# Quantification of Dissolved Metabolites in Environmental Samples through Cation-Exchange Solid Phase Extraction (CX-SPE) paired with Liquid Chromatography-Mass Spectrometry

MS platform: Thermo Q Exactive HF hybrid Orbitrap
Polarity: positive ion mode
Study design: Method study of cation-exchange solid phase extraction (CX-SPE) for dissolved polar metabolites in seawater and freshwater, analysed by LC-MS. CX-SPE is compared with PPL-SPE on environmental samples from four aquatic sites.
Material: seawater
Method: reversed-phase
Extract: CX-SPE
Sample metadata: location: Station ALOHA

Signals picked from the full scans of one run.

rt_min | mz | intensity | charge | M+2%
0.92 | 94.066 | 7.1e5 | - | -
0.93 | 114.055 | 2.4e6 | - | -
0.93 | 174.113 | 8.5e5 | - | -
0.93 | 132.066 | 7.3e5 | - | -
0.93 | 140.034 | 6.3e5 | - | -
0.93 | 179.017 | 5.6e5 | - | -
0.93 | 131.039 | 4.8e5 | - | -
0.93 | 155.054 | 1.7e7 | 1 | -
0.93 | 151.097 | 4.1e6 | 1 | -
0.93 | 173.078 | 2.3e6 | 1 | -
0.93 | 196.154 | 1.9e6 | 1 | -
0.93 | 168.123 | 1.2e6 | - | -
0.93 | 152.057 | 7.9e5 | - | -
0.94 | 99.045 | 7.8e5 | - | -
0.95 | 100.076 | 1.6e6 | 1 | -
0.95 | 128.071 | 1.1e6 | - | -
0.95 | 145.097 | 1.1e6 | - | -
0.95 | 111.044 | 6.4e5 | - | -
0.95 | 130.086 | 3.7e6 | 1 | -
0.96 | 138.055 | 7.7e5 | - | -
0.97 | 225.033 | 1.1e6 | 1 | -
0.97 | 120.024 | 9.8e5 | - | -
0.97 | 162.033 | 6.4e5 | - | -
0.97 | 158.118 | 7.3e5 | 1 | -
0.98 | 125.986 | 5.8e6 | 1 | -
0.98 | 143.997 | 3.4e6 | - | -
0.98 | 90.526 | 1.3e6 | - | -
0.99 | 182.081 | 1.6e6 | 1 | -
0.99 | 136.076 | 4.7e5 | - | -
0.99 | 176.554 | 1.5e6 | 2 | -
0.99 | 102.971 | 6.8e5 | - | -
1.00 | 110.060 | 1.3e6 | 1 | -
1.01 | 125.071 | 5.4e5 | - | -
1.03 | 93.045 | 7.6e5 | - | -
1.03 | 101.060 | 5.1e5 | - | -
1.03 | 121.040 | 1.4e7 | 1 | -
1.03 | 139.050 | 8.8e6 | 1 | 1
1.03 | 364.028 | 3.1e6 | 1 | 5
1.03 | 341.012 | 1.9e6 | 1 | 5
1.04 | 323.001 | 5.3e6 | 1 | 5
1.04 | 500.995 | 1.7e6 | 1 | 9
1.04 | 338.974 | 1.4e6 | 1 | 6
1.04 | 299.985 | 8.0e5 | 1 | -
1.04 | 317.996 | 5.5e5 | 1 | -
1.04 | 144.102 | 9.1e5 | 1 | -
1.05 | 273.089 | 7.4e6 | 1 | -
1.05 | 141.047 | 7.6e5 | 1 | -
1.05 | 369.007 | 5.8e5 | - | -
1.06 | 99.045 | 7.2e5 | - | -
1.06 | 152.071 | 5.4e5 | - | -
1.07 | 195.123 | 1.1e7 | 1 | 1
1.07 | 240.181 | 4.7e6 | 1 | -
1.07 | 217.105 | 4.1e6 | 1 | -
1.07 | 212.149 | 9.0e5 | 1 | -
1.08 | 114.092 | 6.3e5 | - | -
1.08 | 412.043 | 4.9e5 | - | -
1.08 | 131.075 | 4.8e7 | 1 | -
1.08 | 137.046 | 4.3e6 | 1 | -
1.08 | 135.047 | 2.2e6 | - | -
1.08 | 256.054 | 1.1e6 | 1 | -
1.08 | 228.059 | 6.6e5 | - | -
1.08 | 191.075 | 6.6e5 | 2 | -
1.08 | 130.069 | 5.9e5 | - | -
1.08 | 179.567 | 5.8e5 | - | -
1.08 | 233.038 | 5.3e5 | - | -
1.08 | 126.041 | 5.2e5 | - | -
1.09 | 146.555 | 2.1e6 | - | -
1.09 | 157.084 | 9.4e5 | - | -
1.09 | 146.081 | 7.6e5 | - | -
1.09 | 123.539 | 7.3e5 | - | -
1.09 | 174.113 | 1.2e6 | 1 | -
1.10 | 128.071 | 1.7e6 | 1 | -
1.10 | 111.044 | 8.4e5 | - | -
1.11 | 128.131 | 2.0e6 | 1 | -
1.12 | 174.137 | 4.4e6 | 1 | -
1.13 | 128.131 | 2.2e6 | 1 | -
1.13 | 127.125 | 4.9e5 | - | -
1.13 | 173.130 | 4.6e5 | - | -
1.13 | 120.081 | 2.6e6 | 1 | -
1.14 | 166.086 | 3.7e6 | 1 | -
1.14 | 307.006 | 8.4e5 | 1 | -
1.15 | 144.102 | 1.4e6 | 1 | -
1.15 | 96.045 | 1.7e6 | 1 | -
1.19 | 103.087 | 1.7e6 | 1 | -
1.21 | 97.029 | 6.1e5 | - | -
1.22 | 180.159 | 2.2e6 | 1 | -
1.22 | 152.128 | 7.2e5 | 1 | -
1.23 | 135.102 | 1.4e7 | 1 | 1
1.23 | 157.084 | 4.4e6 | 1 | -
1.23 | 117.091 | 9.6e5 | 1 | -
1.27 | 149.023 | 6.4e5 | - | -
1.29 | 203.059 | 7.4e5 | 1 | -
1.29 | 244.086 | 4.6e5 | - | -
1.30 | 98.061 | 1.1e6 | 1 | -
1.30 | 194.118 | 7.1e6 | 1 | 1
1.30 | 143.107 | 1.9e6 | 1 | -
1.30 | 125.096 | 7.0e5 | 1 | -
1.31 | 183.099 | 6.6e5 | 1 | -
1.32 | 99.045 | 4.7e5 | - | -
1.32 | 239.149 | 9.5e6 | 1 | 1
1.32 | 284.207 | 4.8e6 | 1 | -
1.32 | 261.131 | 3.6e6 | 1 | -
1.32 | 256.176 | 3.5e6 | 1 | -
1.33 | 102.092 | 1.8e6 | 1 | -
1.33 | 100.076 | 1.6e7 | 1 | -
1.35 | 111.044 | 8.5e5 | 1 | -
1.35 | 115.076 | 1.2e6 | 1 | -
1.35 | 158.118 | 4.8e5 | - | -
1.37 | 321.022 | 2.1e6 | 1 | -
1.37 | 184.133 | 1.2e6 | 1 | -
1.37 | 336.994 | 7.2e5 | 1 | -
1.37 | 267.134 | 5.4e5 | 1 | -
1.37 | 339.032 | 5.4e5 | 1 | -
1.37 | 362.048 | 1.0e6 | 1 | 5
1.37 | 116.017 | 6.3e5 | - | -
1.38 | 125.071 | 6.9e5 | - | -
1.38 | 126.092 | 1.7e6 | 1 | -
1.40 | 113.060 | 5.9e5 | - | -
1.42 | 197.941 | 2.4e6 | 1 | -
1.43 | 230.048 | 5.4e5 | 1 | -
1.44 | 117.103 | 1.2e6 | 1 | -
1.48 | 102.092 | 2.3e6 | 1 | -
1.56 | 131.974 | 9.0e5 | - | -
1.56 | 170.118 | 4.9e5 | 1 | -
1.57 | 98.513 | 1.4e6 | - | -
1.58 | 171.099 | 2.4e6 | 1 | -
1.58 | 149.117 | 2.3e6 | 1 | -
1.58 | 194.175 | 1.7e6 | 1 | -
1.58 | 141.091 | 5.6e5 | 1 | -
1.58 | 113.096 | 4.6e5 | 1 | -
1.61 | 245.186 | 2.0e6 | 1 | -
1.62 | 182.985 | 1.4e6 | - | -
1.63 | 136.073 | 5.0e5 | - | -
1.64 | 114.092 | 5.0e7 | 1 | -
1.64 | 115.095 | 3.2e6 | 1 | -
1.64 | 300.202 | 6.7e6 | 1 | 1
1.64 | 328.233 | 2.3e6 | 1 | -
1.65 | 283.175 | 3.6e6 | 1 | 1
1.65 | 305.157 | 2.5e6 | 1 | -
1.69 | 264.069 | 1.9e7 | 1 | 4
1.69 | 286.051 | 6.5e5 | 1 | -
1.70 | 302.196 | 3.5e6 | 1 | -
1.70 | 111.044 | 6.7e5 | - | -
1.71 | 102.092 | 2.7e6 | 1 | -
1.71 | 112.076 | 7.6e5 | 1 | -
1.73 | 258.170 | 1.2e6 | 1 | -
1.75 | 120.024 | 9.1e5 | - | -
1.75 | 184.133 | 9.9e5 | 1 | -
1.77 | 215.125 | 7.4e5 | 1 | -
1.80 | 113.060 | 5.4e5 | - | -
1.83 | 111.081 | 5.6e5 | 1 | -
1.83 | 129.091 | 8.0e5 | 1 | -
1.83 | 138.055 | 6.8e5 | 1 | -
1.86 | 97.065 | 4.7e5 | 1 | -
1.88 | 112.076 | 6.0e5 | 1 | -
1.91 | 116.107 | 8.8e5 | 1 | -
1.94 | 140.107 | 3.1e6 | 1 | -
1.98 | 159.113 | 6.9e5 | 1 | -
1.99 | 227.175 | 7.5e5 | 1 | -
2.02 | 151.091 | 5.8e5 | - | -
2.05 | 169.102 | 2.5e6 | 1 | -
2.05 | 151.092 | 2.2e6 | 1 | 2
2.05 | 149.023 | 2.0e6 | 1 | -
2.06 | 150.085 | 9.0e5 | - | -
2.06 | 168.096 | 8.1e5 | - | -
2.06 | 259.148 | 1.3e6 | 1 | 5
2.07 | 236.072 | 6.4e5 | - | -
2.09 | 116.107 | 4.6e5 | - | -
2.10 | 122.060 | 5.2e6 | 1 | -
2.11 | 327.202 | 1.1e6 | 1 | -
2.12 | 344.228 | 5.6e6 | 1 | 1
2.12 | 349.184 | 1.7e6 | 1 | -
2.12 | 372.260 | 1.2e6 | 1 | -
2.12 | 91.055 | 4.8e5 | - | -
2.14 | 130.008 | 4.7e5 | - | -
2.17 | 186.149 | 6.4e5 | - | -
2.23 | 227.175 | 3.4e7 | 1 | 1
2.23 | 272.233 | 2.0e6 | 1 | -
2.23 | 249.157 | 1.6e6 | 1 | -
2.24 | 158.003 | 1.0e6 | - | -
2.36 | 116.107 | 2.5e6 | 1 | -
2.41 | 124.076 | 5.6e5 | - | -
2.48 | 186.149 | 5.1e5 | 1 | -
2.49 | 184.133 | 3.9e6 | 1 | -
2.56 | 125.060 | 5.1e5 | 1 | -
2.62 | 174.113 | 6.5e5 | 1 | -
2.64 | 126.092 | 7.9e5 | 1 | -
2.65 | 127.021 | 5.6e5 | 1 | -
2.81 | 388.254 | 2.6e6 | 1 | 2
2.83 | 416.286 | 5.1e5 | 1 | -
2.83 | 393.210 | 9.5e5 | 1 | -
2.84 | 226.090 | 5.8e5 | - | -
2.86 | 184.133 | 3.5e6 | 1 | -
2.93 | 128.107 | 9.6e5 | 1 | -
2.96 | 142.070 | 6.3e5 | - | -
2.97 | 163.133 | 4.0e7 | 1 | 1
2.97 | 208.191 | 9.1e6 | 1 | 1
2.97 | 180.159 | 5.2e6 | 1 | 1
2.97 | 107.071 | 4.5e6 | 1 | -
2.97 | 185.115 | 1.2e7 | 1 | 1
2.97 | 247.085 | 6.7e5 | - | -
2.97 | 130.562 | 6.6e5 | - | -
3.05 | 196.091 | 6.8e5 | - | -
3.05 | 150.085 | 5.7e5 | - | -
3.19 | 292.100 | 7.1e5 | 1 | 4
3.25 | 123.044 | 2.1e6 | 1 | -
3.25 | 130.123 | 1.3e6 | 1 | -
3.36 | 138.091 | 6.7e5 | - | -
3.36 | 135.097 | 6.3e5 | 1 | -
3.43 | 300.069 | 7.7e6 | 1 | 4
3.43 | 142.123 | 1.0e6 | 1 | -
3.54 | 163.039 | 5.7e5 | - | -
3.57 | 300.069 | 9.9e7 | 1 | 4
3.57 | 322.051 | 4.3e6 | 1 | 4
3.57 | 251.185 | 9.3e5 | - | -
3.57 | 273.167 | 9.0e5 | - | -
3.57 | 210.538 | 8.2e5 | 2 | -
3.57 | 219.543 | 8.0e5 | 2 | -
3.58 | 231.051 | 6.0e5 | 2 | -
3.60 | 145.076 | 1.0e6 | - | -
3.65 | 432.281 | 2.2e6 | 1 | 3
3.65 | 437.236 | 6.6e5 | 1 | -
3.67 | 226.180 | 4.6e5 | - | -
3.73 | 217.107 | 2.6e6 | 1 | -
3.73 | 262.165 | 8.9e5 | 1 | -
3.73 | 234.134 | 6.3e5 | 1 | -
3.73 | 173.081 | 4.9e5 | 1 | -
3.74 | 239.089 | 6.4e5 | 1 | -
3.80 | 168.138 | 6.1e5 | - | -
3.81 | 139.075 | 5.1e6 | 1 | -
3.81 | 121.065 | 2.3e6 | 1 | -
3.85 | 316.064 | 5.3e5 | 1 | -
3.88 | 300.069 | 1.4e7 | 1 | 4
3.88 | 322.051 | 6.0e5 | 1 | -
3.89 | 138.091 | 8.1e5 | - | -
3.89 | 236.186 | 7.1e5 | 1 | -
3.89 | 183.078 | 3.2e6 | 1 | -
3.89 | 191.128 | 1.2e6 | 1 | -
3.89 | 98.985 | 1.1e6 | - | -
3.89 | 101.060 | 6.5e5 | 1 | -
3.89 | 213.110 | 5.6e5 | - | -
3.90 | 170.118 | 7.9e5 | 1 | -
3.91 | 188.128 | 4.7e5 | 1 | -
3.92 | 146.060 | 1.0e6 | 1 | -
4.01 | 200.165 | 4.9e5 | 1 | -
4.02 | 137.060 | 7.6e5 | 1 | -
4.03 | 226.180 | 8.2e5 | 1 | -
4.10 | 144.138 | 3.6e6 | 1 | -
4.16 | 476.307 | 1.3e6 | 1 | -
4.18 | 158.003 | 9.7e5 | - | -
4.23 | 130.123 | 5.5e5 | 1 | -
4.24 | 383.153 | 2.2e6 | 1 | 3
4.31 | 162.091 | 6.2e5 | 1 | -
4.33 | 182.154 | 1.5e6 | 1 | -
4.35 | 148.076 | 3.3e6 | 1 | -
4.47 | 172.076 | 8.2e6 | 1 | 1
4.47 | 177.128 | 5.1e5 | 1 | -
4.48 | 328.100 | 1.5e6 | 1 | 5
4.53 | 370.075 | 7.8e5 | 1 | 4
4.58 | 152.107 | 2.3e6 | 1 | -
4.63 | 340.260 | 4.8e5 | 1 | -
4.64 | 184.133 | 8.4e5 | 1 | -
4.74 | 328.100 | 3.8e6 | 1 | 5
4.74 | 166.086 | 4.0e6 | 1 | -
4.74 | 287.197 | 6.4e5 | 1 | -
4.81 | 160.076 | 9.9e6 | 1 | -
4.83 | 328.100 | 5.4e6 | 1 | 4
4.89 | 151.558 | 5.1e5 | - | -
4.91 | 134.090 | 4.4e6 | 1 | 5
4.91 | 135.097 | 2.7e6 | 1 | 1
4.91 | 171.568 | 2.6e6 | 2 | -
4.91 | 133.084 | 2.2e6 | 1 | 19
4.91 | 265.055 | 8.6e5 | 1 | -
4.91 | 306.081 | 8.0e5 | 1 | -
4.91 | 140.107 | 4.8e5 | 1 | -
4.91 | 181.102 | 2.0e7 | 1 | 2
4.91 | 182.154 | 7.3e6 | 1 | 1
4.91 | 151.055 | 3.8e6 | 2 | -
4.91 | 182.106 | 2.1e6 | 1 | -
4.91 | 160.060 | 5.6e5 | 2 | -
4.92 | 180.096 | 1.9e6 | - | -
4.92 | 151.092 | 5.7e5 | 1 | -
4.93 | 171.149 | 3.3e7 | 1 | -
4.95 | 228.069 | 7.5e5 | - | -
4.97 | 153.091 | 9.8e5 | 1 | -
4.98 | 184.133 | 7.4e5 | 1 | -
5.00 | 149.060 | 4.9e5 | 1 | -
5.01 | 177.055 | 1.5e6 | 1 | 2
5.05 | 160.076 | 6.5e6 | 1 | -
5.06 | 326.254 | 5.7e5 | 1 | -
5.07 | 309.227 | 1.5e6 | 1 | -
5.07 | 331.209 | 1.1e6 | 1 | -
5.07 | 135.081 | 7.4e6 | 1 | -
5.09 | 184.133 | 6.9e5 | 1 | -
5.11 | 149.023 | 2.1e6 | 1 | -
5.13 | 155.060 | 8.8e5 | 2 | -
5.13 | 221.060 | 5.2e5 | 1 | -
5.13 | 268.086 | 5.0e5 | 1 | -
5.14 | 162.091 | 8.4e5 | 1 | -
5.15 | 144.138 | 9.7e5 | 1 | -
5.15 | 155.053 | 1.5e6 | 1 | -
5.17 | 150.091 | 5.9e5 | 1 | -
5.18 | 328.101 | 1.3e6 | 1 | 4
5.21 | 209.201 | 1.4e6 | - | -
5.23 | 161.096 | 9.3e5 | 1 | -
5.27 | 328.100 | 9.5e6 | 1 | 4
5.28 | 211.079 | 8.3e5 | 1 | 4
5.30 | 240.196 | 6.4e5 | 1 | -
5.32 | 150.085 | 1.8e6 | 1 | -
5.33 | 149.060 | 9.2e5 | 1 | -
5.33 | 233.079 | 7.1e5 | 1 | -
5.34 | 328.100 | 9.4e6 | 1 | 4
5.35 | 143.040 | 1.1e6 | - | -
5.37 | 139.112 | 5.9e5 | 1 | -
5.37 | 157.122 | 5.4e5 | 1 | -
5.39 | 166.123 | 1.3e6 | - | -
5.39 | 151.092 | 9.5e5 | 1 | -
5.41 | 280.133 | 1.4e7 | 1 | 1
5.43 | 373.234 | 1.9e6 | 1 | -
5.45 | 353.124 | 5.0e5 | 1 | 9
5.50 | 184.133 | 6.0e5 | 1 | -
5.51 | 191.070 | 1.2e6 | 1 | -
5.51 | 328.101 | 6.9e5 | 1 | 6
5.57 | 166.123 | 1.7e6 | 1 | -
5.61 | 191.107 | 3.3e6 | 1 | -
5.70 | 162.091 | 5.9e5 | 1 | -
5.79 | 166.123 | 1.7e6 | 1 | -
5.88 | 161.060 | 6.2e6 | 1 | 1
5.89 | 196.170 | 2.2e6 | - | -
5.91 | 180.138 | 9.4e5 | 1 | -
5.98 | 230.175 | 7.7e5 | 1 | -
6.00 | 151.075 | 6.5e5 | 1 | -
6.01 | 453.344 | 2.3e7 | 1 | 3
6.01 | 498.402 | 3.4e6 | 1 | 5
6.01 | 475.326 | 3.4e6 | 1 | 3
6.01 | 227.175 | 2.7e6 | 2 | -
6.01 | 470.371 | 2.1e6 | 1 | 3
6.01 | 246.149 | 5.4e5 | 2 | -
6.02 | 227.103 | 6.9e5 | 1 | -
6.02 | 246.113 | 8.1e5 | 1 | -
6.02 | 328.223 | 5.4e5 | 1 | -
6.09 | 149.096 | 4.1e6 | 1 | -
6.11 | 204.139 | 9.5e5 | 1 | -
6.13 | 200.147 | 6.2e5 | - | -
6.14 | 167.070 | 1.3e6 | 1 | -
6.16 | 195.084 | 6.2e5 | 1 | -
6.17 | 422.142 | 5.5e5 | 1 | -
6.18 | 144.138 | 7.2e5 | 1 | -
6.19 | 206.081 | 6.3e5 | 1 | -
6.22 | 213.091 | 6.1e5 | - | -
6.24 | 225.095 | 5.9e5 | 1 | -
6.24 | 421.093 | 5.0e5 | 1 | 7
6.31 | 205.123 | 2.4e6 | 1 | -
6.34 | 167.107 | 7.7e5 | 1 | -
6.34 | 421.093 | 7.0e5 | 1 | 9
6.37 | 173.060 | 2.2e7 | 1 | 1
6.38 | 180.138 | 8.8e5 | 1 | -
6.40 | 255.159 | 5.4e5 | 1 | -
6.41 | 163.075 | 6.7e5 | 1 | -
6.43 | 188.563 | 4.7e5 | - | -
6.45 | 154.990 | 3.6e6 | - | -
6.45 | 111.040 | 3.0e6 | - | -
6.45 | 229.228 | 1.2e6 | 1 | -
6.45 | 367.332 | 2.4e6 | 1 | 3
6.46 | 184.170 | 1.4e8 | 1 | 1
6.46 | 97.992 | 5.5e6 | 1 | -
6.46 | 110.020 | 4.8e6 | - | -
6.46 | 123.041 | 1.1e6 | - | -
6.48 | 151.035 | 6.2e5 | - | -
6.54 | 165.091 | 7.0e5 | 1 | -
6.54 | 163.075 | 1.4e6 | 1 | -
6.61 | 227.107 | 7.0e5 | 1 | -
6.62 | 159.081 | 6.1e5 | 1 | -
6.62 | 188.564 | 4.6e5 | - | -
6.63 | 209.201 | 6.8e5 | - | -
6.65 | 193.068 | 4.9e5 | 1 | -
6.66 | 173.165 | 1.4e6 | 1 | -
6.66 | 180.138 | 8.6e5 | 1 | -
6.68 | 209.100 | 6.4e5 | 1 | -
6.70 | 194.064 | 1.3e6 | 1 | -
6.72 | 229.032 | 2.6e6 | 1 | 4
6.72 | 188.107 | 5.9e5 | 1 | -
6.74 | 163.112 | 4.6e5 | 1 | -
6.75 | 210.185 | 1.3e6 | 1 | -
6.84 | 163.075 | 6.3e5 | - | -
6.86 | 194.064 | 8.4e5 | 1 | -
6.87 | 225.196 | 4.8e5 | 1 | -
6.91 | 298.157 | 7.1e5 | 1 | -
6.93 | 209.100 | 7.5e5 | 1 | 4
6.95 | 199.181 | 1.3e7 | 1 | 1
6.95 | 181.122 | 6.1e5 | 1 | -
6.96 | 194.154 | 6.6e5 | 1 | -
6.96 | 205.086 | 6.0e5 | 1 | -
6.97 | 244.191 | 9.4e5 | 1 | -
7.02 | 192.138 | 1.3e6 | 1 | -
7.02 | 163.112 | 5.2e5 | 1 | -
7.02 | 188.564 | 4.6e5 | - | -
7.06 | 261.110 | 5.5e5 | 1 | -
7.08 | 298.157 | 6.2e5 | 1 | -
7.09 | 191.107 | 4.8e5 | 1 | -
